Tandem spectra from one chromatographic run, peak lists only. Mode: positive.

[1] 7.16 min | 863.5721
89.0570:0.010
90.0634:0.008
117.0898:0.010
133.0862:0.036
177.1154:0.012
183.2104:0.010
221.1382:0.008
285.2790:0.011
309.2715:0.009
310.2844:0.010
311.3065:0.011
427.3593:0.011
581.3179:0.013
801.5952:0.008
802.5961:0.008
859.5820:0.013
859.6376:0.012
860.5243:0.015
860.6423:0.009
861.5328:0.018
861.5942:0.020
863.5708:1.000

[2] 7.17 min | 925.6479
89.0556:0.007
283.2656:0.014
309.2785:0.026
310.2812:0.006
863.5674:0.008
921.5769:0.028
921.6898:0.031
922.0115:0.023
922.5792:0.018
922.7150:0.012
923.0217:0.012
923.5782:0.023
923.6235:0.023
923.7070:0.009
925.6452:1.000

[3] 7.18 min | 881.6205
177.1129:0.007
283.2622:0.017
309.2773:0.022
819.5441:0.006
877.5519:0.029
877.6780:0.011
878.4918:0.010
878.5552:0.016
878.6298:0.006
878.6733:0.008
879.5535:0.018
879.5945:0.019
881.6186:1.000

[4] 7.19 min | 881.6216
283.2583:0.007
284.2679:0.006
309.2832:0.008
877.5479:0.022
877.6036:0.008
877.6568:0.010
878.5571:0.017
878.6130:0.008
878.6626:0.007
879.5099:0.007
879.5704:0.008
879.6088:0.009
881.6201:1.000

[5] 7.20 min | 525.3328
85.1021:0.031
89.0566:0.153
99.0758:0.034
101.0573:0.030
102.0693:0.040
133.0853:0.126
134.0862:0.028
147.0993:0.038
177.1118:0.041
183.2131:0.036
184.0737:0.055
191.1285:0.031
221.1397:0.047
254.1422:0.045
283.2643:0.245
445.3913:0.042
507.4198:0.052
510.3134:0.034
522.3000:0.047
522.8624:0.051
523.3651:0.385
525.3344:1.000

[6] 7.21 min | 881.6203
283.2608:0.010
309.2845:0.006
877.5598:0.017
877.6622:0.015
878.5485:0.015
878.6808:0.007
879.4995:0.006
879.5428:0.010
879.6000:0.016
881.6188:1.000

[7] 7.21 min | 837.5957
89.0596:0.005
133.0861:0.006
184.0738:0.008
199.1330:0.006
215.1270:0.007
283.2624:0.008
309.2777:0.010
311.2978:0.006
833.5146:0.023
833.6380:0.006
834.0018:0.008
834.4730:0.008
834.5306:0.013
834.6557:0.007
835.4789:0.005
835.5336:0.020
835.5725:0.019
837.5928:1.000

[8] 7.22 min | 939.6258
133.0835:0.005
283.2630:0.039
284.2682:0.014
683.3892:0.007
935.5924:0.010
935.6684:0.026
936.5630:0.011
936.6227:0.009
936.6861:0.012
937.5760:0.007
937.6509:0.014
939.6267:1.000

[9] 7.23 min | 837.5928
184.0712:0.009
283.2589:0.009
309.2817:0.007
311.2899:0.008
312.2976:0.006
826.0230:0.005
833.5328:0.015
833.6373:0.011
834.5117:0.014
834.5525:0.016
834.6394:0.006
835.5821:0.017
837.5934:1.000

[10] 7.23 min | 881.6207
89.0578:0.006
133.0920:0.006
283.2651:0.006
309.2831:0.007
877.5757:0.011
877.6671:0.014
878.5262:0.014
878.5641:0.015
878.6659:0.012
879.5118:0.010
879.5643:0.008
879.5955:0.007
881.6185:1.000

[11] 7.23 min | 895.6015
283.2638:0.027
284.2612:0.014
639.3598:0.006
891.5834:0.009
891.6396:0.014
892.5590:0.032
892.6524:0.009
893.0737:0.018
893.5731:0.015
893.6305:0.012
895.5997:1.000

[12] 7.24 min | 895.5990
283.2635:0.020
284.2666:0.013
639.3539:0.010
891.6432:0.021
892.5673:0.015
892.6479:0.009
893.0688:0.006
893.5786:0.008
893.6282:0.008
895.5995:1.000

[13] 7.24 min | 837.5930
89.0604:0.007
133.0854:0.007
184.0716:0.010
309.2771:0.009
311.3056:0.006
833.5191:0.015
833.6578:0.014
834.0201:0.008
834.5271:0.012
834.6338:0.007
835.5143:0.007
835.5662:0.018
837.5924:1.000

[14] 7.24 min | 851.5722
177.1146:0.006
283.2653:0.023
284.2656:0.014
309.2740:0.006
595.3305:0.006
847.5497:0.011
847.6137:0.009
848.5393:0.029
848.6481:0.007
849.0450:0.023
849.5435:0.018
849.5756:0.015
850.0356:0.010
851.5732:1.000

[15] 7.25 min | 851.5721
283.2634:0.016
284.2670:0.007
595.3292:0.008
847.5505:0.006
847.6231:0.016
848.5438:0.018
848.6172:0.012
849.0374:0.012
849.5516:0.008
851.5721:1.000

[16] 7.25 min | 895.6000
133.0867:0.005
215.1299:0.006
283.2651:0.018
284.2696:0.013
639.3590:0.011
891.5610:0.010
891.6472:0.019
892.5682:0.017
892.6574:0.009
893.5912:0.007
893.6390:0.007
895.6003:1.000

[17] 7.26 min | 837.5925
184.0714:0.009
283.2662:0.007
309.2750:0.010
833.5342:0.011
833.6348:0.019
834.0090:0.007
834.5117:0.013
834.5573:0.008
834.6080:0.006
835.5279:0.011
835.5806:0.009
837.5922:1.000

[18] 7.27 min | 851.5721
283.2623:0.019
284.2658:0.013
595.3235:0.008
847.6197:0.015
848.5405:0.012
848.6246:0.012
849.0399:0.014
849.5518:0.013
849.5986:0.008
851.5725:1.000

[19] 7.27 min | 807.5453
184.0745:0.006
283.2632:0.014
284.2679:0.011
551.3057:0.009
803.5876:0.010
804.5172:0.014
804.5941:0.008
805.0104:0.009
805.5402:0.008
807.5462:1.000

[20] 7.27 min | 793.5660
133.0843:0.008
283.2673:0.007
309.2740:0.011
789.5098:0.013
789.6163:0.009
790.0061:0.007
790.5160:0.006
791.4987:0.009
791.5483:0.023
793.5663:1.000

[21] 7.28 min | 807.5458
283.2639:0.011
284.2668:0.009
551.3007:0.010
803.5938:0.015
804.5181:0.016
804.5990:0.008
805.0187:0.013
805.5201:0.010
807.5461:1.000

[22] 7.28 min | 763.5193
89.0586:0.007
283.2636:0.015
284.2664:0.013
507.2767:0.010
761.4962:0.006
761.5386:0.009
763.5201:1.000

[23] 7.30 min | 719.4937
133.0843:0.006
283.2633:0.014
284.2658:0.013
463.2502:0.013
716.5453:0.006
717.4670:0.007
717.5141:0.007
719.4928:1.000

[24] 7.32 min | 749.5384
133.0836:0.005
177.1080:0.006
283.2640:0.006
309.2799:0.009
311.2911:0.016
745.4810:0.005
745.9868:0.010
746.4832:0.008
746.9855:0.005
747.4506:0.008
747.4897:0.010
747.5273:0.013
749.5390:1.000

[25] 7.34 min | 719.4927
177.1137:0.009
283.2630:0.013
284.2679:0.014
311.2908:0.011
463.2486:0.010
716.4617:0.044
716.5304:0.010
716.9672:0.029
717.4658:0.016
717.5193:0.013
717.9715:0.009
719.4933:1.000

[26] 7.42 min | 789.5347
85.0987:0.005
89.0587:0.010
113.1311:0.006
133.0876:0.007
184.0684:0.005
271.2704:0.005
283.2607:0.005
285.2807:0.006
309.2802:0.021
310.2823:0.016
507.2744:0.016
768.5556:0.007
785.5848:0.015
786.5325:0.005
786.5752:0.005
787.5555:0.008
789.5343:1.000

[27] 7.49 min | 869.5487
87.0423:0.009
89.0586:0.027
131.0706:0.011
133.0836:0.041
177.1114:0.014
184.0744:0.009
283.2614:0.016
309.2763:0.014
311.2948:0.282
312.2999:0.061
313.2993:0.012
727.3952:0.013
859.0522:0.011
865.5916:0.051
866.5950:0.043
867.0677:0.163
867.4823:0.011
867.5692:0.194
869.5464:1.000

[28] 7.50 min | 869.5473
89.0572:0.034
95.0854:0.018
133.0867:0.041
166.0830:0.023
177.1084:0.030
215.1271:0.020
283.2661:0.017
307.2618:0.022
309.2811:0.042
311.2933:0.384
312.2759:0.020
312.3009:0.063
329.2985:0.020
421.2302:0.017
836.5360:0.037
837.0265:0.022
837.5392:0.041
865.5936:0.257
866.5968:0.198
867.0645:0.194
867.5788:0.221
869.5450:1.000

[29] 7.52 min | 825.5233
89.0579:0.019
133.0851:0.029
177.1130:0.015
184.0706:0.010
199.1303:0.010
311.2955:0.269
312.2976:0.058
313.3034:0.013
792.5188:0.013
814.5320:0.014
815.5261:0.012
821.5734:0.046
822.5775:0.047
823.0406:0.164
823.5428:0.192
825.5196:1.000

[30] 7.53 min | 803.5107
87.0430:0.012
89.0583:0.039
133.0854:0.048
177.1148:0.018
184.0742:0.014
221.1384:0.012
265.1703:0.009
311.2954:0.284
312.2975:0.070
771.0004:0.009
792.5171:0.015
793.0239:0.012
793.5274:0.009
800.4929:0.019
801.0289:0.147
801.5267:0.152
803.5062:1.000

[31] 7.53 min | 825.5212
89.0573:0.027
99.0436:0.012
133.0857:0.058
177.1126:0.025
184.0733:0.013
188.1024:0.016
221.1433:0.016
311.2946:0.324
312.3002:0.048
313.2940:0.011
329.3074:0.021
399.3506:0.014
792.5193:0.011
793.0225:0.014
793.5084:0.018
815.5405:0.019
821.5615:0.153
822.4952:0.024
822.5755:0.109
823.0420:0.196
823.5453:0.196
825.5190:1.000

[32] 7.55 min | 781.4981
89.0568:0.025
133.0853:0.036
177.1132:0.028
221.1382:0.014
243.1532:0.013
309.1902:0.014
309.2784:0.013
311.2948:0.306
312.2979:0.067
397.2455:0.011
443.3767:0.012
771.0064:0.013
777.5574:0.046
778.5439:0.045
779.0154:0.184
779.5194:0.165
781.4938:1.000

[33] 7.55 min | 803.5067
89.0586:0.034
133.0845:0.036
144.0744:0.017
166.0919:0.022
177.1099:0.022
184.0724:0.050
221.1331:0.015
311.2945:0.284
312.3000:0.067
313.3026:0.023
333.1919:0.013
770.4939:0.024
771.0022:0.029
792.5104:0.020
793.0207:0.027
799.5657:0.017
800.4938:0.025
800.5771:0.016
801.0258:0.147
801.1271:0.014
801.5312:0.184
803.5069:1.000

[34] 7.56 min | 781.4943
89.0574:0.027
133.0869:0.047
177.1131:0.024
215.1279:0.007
221.1358:0.011
254.1417:0.011
265.1638:0.012
285.2851:0.011
309.2807:0.014
311.2944:0.203
312.2976:0.056
639.3349:0.009
748.9860:0.007
749.4985:0.008
770.5063:0.009
771.0022:0.014
771.5311:0.008
777.5378:0.113
778.5408:0.092
779.0137:0.166
779.5204:0.176
781.4933:1.000

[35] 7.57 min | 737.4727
89.0574:0.024
133.0837:0.028
177.1117:0.028
221.1377:0.024
265.1664:0.010
309.2788:0.013
311.2943:0.314
312.2974:0.063
313.3023:0.012
726.4670:0.013
726.9784:0.011
733.5101:0.029
734.4512:0.011
734.5126:0.034
734.9882:0.161
735.4924:0.111
737.4666:1.000

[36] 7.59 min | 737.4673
89.0573:0.022
117.0889:0.006
133.0872:0.013
144.0736:0.006
177.1143:0.019
221.1390:0.006
309.2766:0.005
311.2943:0.178
312.2992:0.033
313.2981:0.010
704.4556:0.008
726.4794:0.015
726.9768:0.014
727.4622:0.008
733.5156:0.030
734.5161:0.037
734.6128:0.006
734.9883:0.168
735.4912:0.159
737.4672:1.000

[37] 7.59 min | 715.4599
89.0576:0.032
133.0860:0.044
177.1127:0.034
221.1362:0.030
243.1503:0.011
265.1645:0.010
311.2945:0.331
312.2978:0.071
704.4474:0.013
704.9639:0.022
712.4376:0.013
712.9777:0.139
713.4795:0.111
715.4543:1.000

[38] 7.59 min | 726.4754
89.0598:0.119
133.0843:0.147
166.0903:0.038
177.1126:0.047
254.1418:0.035
265.1688:0.040
276.1519:0.031
297.2812:0.046
298.1701:0.042
309.2770:0.057
311.2943:1.000
312.2987:0.330
313.3037:0.066
377.2110:0.032
513.3309:0.031
722.9363:0.071
723.4495:0.126
723.9427:0.105
724.4512:0.035
724.5043:0.063
724.9449:0.060
726.4751:0.070

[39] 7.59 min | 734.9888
89.0569:0.079
133.0847:0.061
177.1146:0.069
243.1510:0.063
265.1655:0.045
309.1926:0.031
309.2803:0.044
311.2952:1.000
312.3008:0.155
421.2424:0.037
704.4598:0.060
726.4689:0.052
726.9838:0.043
731.5255:0.099
731.9810:0.031
732.4413:0.044
732.5118:0.074
733.0021:0.043
734.9904:0.547

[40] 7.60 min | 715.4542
89.0577:0.019
133.0847:0.021
177.1121:0.019
188.1039:0.009
199.1237:0.005
210.1137:0.005
215.1310:0.006
221.1392:0.009
265.1659:0.006
309.2750:0.007
311.2943:0.156
312.2984:0.038
343.2477:0.006
355.3201:0.005
704.4595:0.016
704.9622:0.017
705.4686:0.008
712.4486:0.011
712.9763:0.161
713.4772:0.146
715.4543:1.000

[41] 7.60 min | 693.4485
87.0420:0.017
89.0587:0.045
133.0847:0.048
155.1001:0.014
177.1107:0.029
199.1267:0.019
221.1378:0.025
311.2949:0.430
312.2983:0.109
689.4764:0.037
690.4866:0.064
690.9601:0.124
691.4661:0.080
693.4401:1.000

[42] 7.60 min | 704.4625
89.0585:0.081
133.0853:0.102
177.1114:0.083
188.1018:0.052
221.1385:0.040
232.1315:0.039
311.2941:1.000
312.2972:0.195
365.2613:0.047
700.9210:0.041
701.4284:0.113
701.4890:0.097
701.9249:0.050
702.4456:0.058
702.9219:0.037
704.4638:0.072

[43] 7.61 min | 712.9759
89.0573:0.135
133.0841:0.139
177.1127:0.078
221.1370:0.036
254.1419:0.061
265.1671:0.035
297.2787:0.192
309.2790:0.042
311.2948:1.000
312.3009:0.247
421.2418:0.051
682.4478:0.047
682.9520:0.048
704.4657:0.053
704.9600:0.086
705.4613:0.041
709.4534:0.071
709.9717:0.037
710.4619:0.100
710.9928:0.040
711.4496:0.079
712.9758:0.617

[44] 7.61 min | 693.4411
89.0586:0.017
133.0849:0.024
177.1105:0.020
199.1263:0.008
210.1157:0.009
221.1388:0.011
243.1540:0.007
265.1664:0.006
298.1721:0.006
311.2947:0.192
312.2991:0.051
313.3020:0.007
682.4521:0.026
682.9509:0.015
689.4852:0.026
690.4838:0.037
690.9627:0.158
691.4658:0.129
693.4407:1.000

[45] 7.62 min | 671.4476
89.0575:0.101
133.0847:0.101
177.1148:0.094
221.1390:0.050
311.2943:1.000
312.2994:0.231
313.2987:0.032
660.9418:0.034
668.4250:0.054
668.9494:0.165
669.4539:0.193
669.9362:0.049

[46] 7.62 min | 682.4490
89.0572:0.073
133.0842:0.100
166.0897:0.061
177.1113:0.091
184.0715:0.036
188.1041:0.088
210.1176:0.052
232.1328:0.030
254.1386:0.045
276.1508:0.049
309.2756:0.040
311.2946:1.000
312.2972:0.206
313.3029:0.045
321.2306:0.052
343.2478:0.031
421.2332:0.039
678.9198:0.045
679.4221:0.113
679.9304:0.052
680.4345:0.044
682.4550:0.036

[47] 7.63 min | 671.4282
89.0585:0.017
133.0860:0.021
177.1123:0.018
199.1285:0.008
221.1399:0.013
265.1617:0.009
311.2950:0.204
312.2981:0.045
660.4360:0.026
660.9336:0.012
667.9163:0.007
668.4241:0.015
668.4857:0.006
668.9501:0.136
669.4512:0.118
671.4270:1.000

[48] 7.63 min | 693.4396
89.0596:0.026
133.0865:0.034
177.1135:0.012
184.0721:0.008
199.1288:0.011
221.1403:0.008
309.2765:0.021
311.2938:0.238
312.3000:0.043
343.7536:0.010
387.7812:0.008
569.3122:0.008
660.4326:0.011
661.4317:0.010
682.4439:0.013
682.9500:0.015
689.4848:0.115
689.9252:0.011
690.4828:0.211
690.9617:0.145
691.4704:0.124
693.4400:1.000

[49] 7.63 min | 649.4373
89.0583:0.118
117.0904:0.034
133.0842:0.117
155.0970:0.054
175.1304:0.037
177.1107:0.119
199.1252:0.044
221.1370:0.067
243.1575:0.031
254.1433:0.030
265.1643:0.032
311.2950:1.000
312.2974:0.256
313.3021:0.040
638.4279:0.031
646.4512:0.116
646.4834:0.100
646.9365:0.114
647.4370:0.115

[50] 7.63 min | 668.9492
89.0581:0.104
133.0845:0.104
177.1118:0.068
184.0727:0.141
265.1697:0.030
276.1574:0.044
283.2661:0.032
297.2773:0.080
311.2467:0.035
311.2954:1.000
312.2997:0.241
377.2133:0.045
660.4345:0.095
660.9323:0.075
661.4350:0.034
665.4617:0.039
666.4485:0.087
666.9734:0.037
667.4180:0.137
668.9457:0.427

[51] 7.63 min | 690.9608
89.0574:0.072
133.0871:0.067
155.1002:0.060
221.1348:0.055
283.2678:0.060
309.2757:0.163
310.2842:0.087
311.2955:1.000
312.2995:0.203
313.2968:0.076
660.4361:0.072
660.9352:0.061
661.4401:0.064
682.4557:0.079
682.9575:0.067
683.0320:0.059
687.4228:0.061
687.5005:0.089
687.9172:0.055
688.4398:0.071
688.4999:0.088
690.9621:0.588

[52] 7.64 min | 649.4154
89.0589:0.023
117.0915:0.015
133.0846:0.043
166.0908:0.009
177.1111:0.025
199.1257:0.009
221.1391:0.014
265.1639:0.008
311.2943:0.206
312.2974:0.053
638.4221:0.022
638.9265:0.018
639.4287:0.007
645.4624:0.010
645.9091:0.006
646.4000:0.015
646.4622:0.053
646.9359:0.106
647.4399:0.091
649.4146:1.000

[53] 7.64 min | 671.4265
89.0582:0.012
133.0845:0.028
177.1128:0.015
232.1332:0.012
283.2601:0.010
309.2786:0.012
311.2954:0.191
312.2963:0.040
313.3063:0.009
343.2462:0.006
387.2681:0.009
638.4341:0.008
638.9254:0.006
660.4391:0.034
660.9337:0.010
661.9509:0.007
668.4158:0.022
668.9487:0.110
669.4484:0.096
671.4279:1.000

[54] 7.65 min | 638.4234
89.0582:0.089
133.0859:0.139
144.0751:0.044
166.0938:0.046
177.1096:0.037
188.1020:0.036
210.1214:0.031
254.1436:0.042
276.1599:0.042
297.2804:0.119
311.2949:1.000
312.2992:0.361
313.3042:0.046
377.2126:0.054
483.3577:0.037
623.4618:0.034
634.8953:0.096
635.3961:0.037
635.8981:0.042

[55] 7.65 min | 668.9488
89.0582:0.132
109.1003:0.031
113.1336:0.039
121.1026:0.040
133.0842:0.109
184.0712:0.144
199.1300:0.034
283.2656:0.047
297.2788:0.097
311.2950:1.000
312.2997:0.158
343.2582:0.046
373.3297:0.033
638.4317:0.039
639.4229:0.041
660.4287:0.073
660.9301:0.080
665.4181:0.072
665.4769:0.047
666.4328:0.147
667.4189:0.154
668.9448:0.380

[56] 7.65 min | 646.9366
89.0571:0.061
117.0898:0.065
133.0864:0.189
144.0771:0.047
175.0953:0.033
175.1336:0.053
177.1119:0.042
267.2695:0.038
311.2951:1.000
312.2993:0.249
313.3053:0.046
377.2231:0.037
638.4259:0.090
638.9259:0.103
639.4373:0.040
643.4143:0.045
643.4637:0.067
644.4562:0.042
644.4855:0.046
644.9552:0.035
646.9362:0.394

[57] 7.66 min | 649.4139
89.0585:0.018
117.0897:0.010
133.0847:0.025
166.0867:0.007
175.1341:0.011
177.1100:0.013
188.1050:0.005
204.1535:0.005
221.1393:0.007
309.2830:0.006
311.2947:0.153
312.2968:0.030
638.4214:0.026
638.9252:0.013
639.4244:0.005
645.4576:0.020
645.9032:0.006
646.4588:0.102
646.9352:0.089
647.4434:0.091
649.4141:1.000

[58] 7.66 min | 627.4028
89.0562:0.018
133.0851:0.031
177.1107:0.024
199.1267:0.009
221.1400:0.015
243.1491:0.014
265.1617:0.009
311.2953:0.251
312.2968:0.066
616.4109:0.016
616.9105:0.017
624.0378:0.023
624.3874:0.014
624.9214:0.065
625.4223:0.058
627.4011:1.000

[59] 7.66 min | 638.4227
89.0596:0.111
133.0834:0.150
166.0915:0.106
177.1141:0.041
210.1184:0.048
232.1315:0.057
254.1354:0.049
283.2632:0.071
297.2816:0.067
309.2765:0.051
311.2955:1.000
312.2991:0.244
313.3061:0.054
365.2711:0.058
365.7585:0.038
483.3594:0.055
634.8906:0.050
635.3848:0.155
635.4713:0.065
635.8925:0.098
636.3908:0.094
636.8881:0.070

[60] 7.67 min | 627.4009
89.0583:0.019
133.0845:0.019
144.0760:0.006
177.1167:0.007
199.1300:0.006
227.1266:0.008
254.1456:0.009
283.2661:0.006
310.2796:0.006
311.2948:0.142
312.2983:0.053
483.3666:0.005
609.4427:0.007
616.4107:0.024
616.9091:0.011
623.9009:0.007
624.0370:0.024
624.3876:0.009
624.9202:0.059
625.0418:0.006
625.4233:0.054
627.4011:1.000
